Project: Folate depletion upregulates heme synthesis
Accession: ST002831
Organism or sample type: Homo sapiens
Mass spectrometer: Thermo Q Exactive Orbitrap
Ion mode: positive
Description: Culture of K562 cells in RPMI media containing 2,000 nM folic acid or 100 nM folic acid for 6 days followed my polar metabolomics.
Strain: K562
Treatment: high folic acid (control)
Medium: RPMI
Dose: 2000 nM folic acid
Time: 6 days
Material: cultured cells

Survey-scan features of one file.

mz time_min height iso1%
147.040 8.49 1.1e7 5
219.098 8.49 7.2e6 8
334.077 8.49 6.3e6 11
432.155 8.49 3.9e6 20
258.045 8.49 2.9e6 -
276.196 8.49 2.9e6 18
245.066 8.49 2.9e6 -
204.051 8.49 2.4e6 -
369.114 8.49 2.3e6 -
239.139 8.49 1.7e6 -
274.092 8.56 3.1e6 12
338.050 8.56 1.8e6 -
198.098 8.60 2.0e7 7
180.087 8.60 7.3e6 7
275.088 8.60 6.2e6 10
159.040 8.60 2.9e6 6
145.050 8.60 2.6e6 -
342.120 8.60 2.3e6 -
114.055 8.60 2.3e6 -
216.051 8.60 2.2e6 -
185.092 8.60 2.1e6 -
85.029 8.60 2.1e6 -
203.053 8.63 1.7e7 6
380.112 8.63 3.4e6 14
349.118 8.63 2.1e6 15
441.163 8.67 1.9e7 21
102.055 8.67 3.8e6 -
74.060 8.67 2.3e6 -
156.077 8.70 4.0e7 7
120.066 8.70 2.2e7 4
104.107 8.70 8.2e6 -
110.071 8.70 5.5e6 7
146.165 8.70 4.6e6 9
402.133 8.70 1.7e6 -
296.066 8.74 2.0e6 -
132.066 8.77 5.2e7 -
280.092 8.77 1.7e7 9
537.196 8.77 5.8e6 16
336.087 8.77 4.5e6 -
258.088 8.77 3.3e6 -
258.110 8.81 1.9e9 9
515.214 8.81 4.6e7 17
284.106 8.81 7.1e6 -
125.000 8.81 5.3e6 -
283.110 8.81 2.0e6 -
132.077 8.85 3.0e7 5
258.099 8.85 1.0e7 -
362.084 8.85 7.9e6 11
262.103 8.85 6.2e6 -
259.108 8.85 5.4e6 -
184.074 8.85 5.1e6 -
133.069 8.85 3.8e6 -
86.060 8.88 3.4e6 -
187.035 8.92 3.7e6 -
446.159 8.92 2.7e6 18
129.066 8.95 1.5e8 5
83.060 8.95 3.8e6 6
230.096 8.99 2.9e6 16
320.091 9.03 5.0e6 12
348.070 9.03 4.6e6 -
342.073 9.03 1.7e6 -
170.058 9.06 4.7e6 -
664.117 9.13 3.6e7 24
332.562 9.13 3.6e7 25
146.093 9.13 2.2e7 5
84.045 9.13 1.4e7 -
123.055 9.13 1.2e7 5
542.069 9.13 5.1e6 20
524.059 9.13 2.0e6 -
136.062 9.13 1.9e6 -
428.037 9.13 1.9e6 -
130.045 9.17 2.9e6 -
147.070 9.17 2.5e6 -
169.059 9.20 4.9e6 6
130.055 9.20 4.0e6 -
147.084 9.20 3.6e6 -
130.054 9.20 2.2e6 -
147.077 9.24 5.7e8 6
130.050 9.24 5.5e8 5
84.045 9.24 3.4e7 5
101.071 9.24 1.1e7 7
148.074 9.24 4.1e6 6
102.055 9.24 2.2e6 -
131.047 9.24 2.0e6 -
147.071 9.28 3.3e6 -
87.055 9.35 2.3e6 -
133.061 9.38 2.7e7 5
90.055 9.38 5.3e6 -
116.034 9.38 1.7e6 -
361.183 9.42 1.8e6 22
87.044 9.46 6.7e6 -
330.073 9.49 1.1e7 11
118.086 9.49 3.7e6 -
308.106 9.49 1.8e6 -
308.091 9.53 4.1e8 11
104.071 9.53 3.3e7 4
86.060 9.53 8.0e6 5
179.049 9.53 7.6e6 5
615.175 9.53 3.9e6 23
233.059 9.53 3.0e6 9
478.113 9.56 2.9e6 27
146.165 9.60 3.0e6 -
399.145 9.63 2.0e7 14
84.044 9.63 9.4e6 7
491.158 9.63 3.6e6 -
513.140 9.63 2.4e6 -
102.055 9.67 1.0e7 6
184.006 9.67 2.7e6 -
76.039 9.67 2.4e6 -
148.061 9.70 1.9e8 6
184.082 9.70 9.6e6 -
216.063 9.70 9.5e6 7
106.050 9.70 5.2e6 -
184.139 9.70 3.7e6 -
184.088 9.70 2.7e6 -
98.984 9.70 2.0e6 -
184.074 9.74 1.7e9 5
367.139 9.74 1.7e8 10
125.000 9.74 7.3e6 -
550.206 9.74 2.8e6 -
399.130 9.74 2.2e6 -
86.096 9.74 1.8e6 -
185.071 9.77 5.3e6 -
176.056 9.77 3.5e6 -
184.008 9.77 3.5e6 -
184.060 9.77 1.7e6 -
427.106 9.81 3.9e6 17
184.085 9.81 3.5e6 -
184.141 9.81 2.8e6 -
389.122 9.81 1.7e6 -
206.055 9.85 6.1e6 -
134.045 9.92 2.1e7 -
262.051 9.92 1.9e7 -
88.039 9.92 4.2e6 -
116.034 9.92 2.8e6 -
104.107 9.92 2.0e6 -
173.021 9.95 1.7e6 -
428.037 10.02 8.2e6 12
104.107 10.06 5.9e7 -
339.070 10.06 7.1e6 10
608.090 10.13 1.1e7 21
245.113 10.13 2.9e6 12
204.087 10.17 6.6e6 9
138.055 10.17 2.5e6 9
258.110 10.20 9.8e6 8
120.066 10.20 2.4e6 5
104.107 10.24 1.2e8 6
166.071 10.24 5.5e7 6
231.098 10.35 2.5e6 9
241.031 10.42 2.5e6 5
156.077 10.42 2.0e6 6
265.112 10.46 1.0e7 12
146.165 10.46 5.5e6 7
122.071 10.46 3.0e6 7
230.066 10.46 1.9e6 8
104.107 10.60 1.7e7 -
338.077 10.60 1.9e6 10
335.074 10.71 1.9e6 10
223.075 10.78 8.7e6 7
203.053 10.82 2.1e7 6
166.071 10.82 1.0e7 -
246.061 10.82 5.0e6 10
383.116 10.82 2.4e6 -
308.091 10.84 1.9e7 11
130.050 10.86 3.8e6 -
212.095 10.93 1.2e7 7
710.035 10.93 2.3e6 32
508.003 10.96 6.5e7 12
529.973 10.96 1.4e7 24
287.064 10.96 4.9e6 7
570.999 10.96 2.3e6 25
136.062 11.00 3.2e6 6
186.016 11.00 1.9e6 -
258.110 11.07 1.1e7 7
130.050 11.07 9.4e6 5
147.077 11.07 7.1e6 6
405.010 11.07 7.0e6 10
166.071 11.07 4.6e6 -
584.089 11.07 1.9e6 18
422.036 11.07 1.8e6 11
710.078 11.14 4.0e6 -
710.221 11.14 3.4e6 -
709.792 11.14 3.2e6 -
621.444 11.14 3.0e6 -
621.194 11.14 2.7e6 48
621.569 11.14 2.7e6 -
351.067 11.14 2.5e6 14
710.365 11.14 2.2e6 -
709.935 11.18 4.8e6 -
291.130 11.18 3.7e6 11
621.319 11.18 3.6e6 -
305.098 11.29 1.5e7 12
148.061 11.29 7.6e6 5
327.080 11.29 6.6e6 12
350.156 11.29 2.7e6 13
375.115 11.32 1.3e7 15
427.095 11.32 4.5e6 14
277.103 11.40 2.9e6 10
242.642 11.51 7.9e6 24
169.097 11.65 2.7e6 9
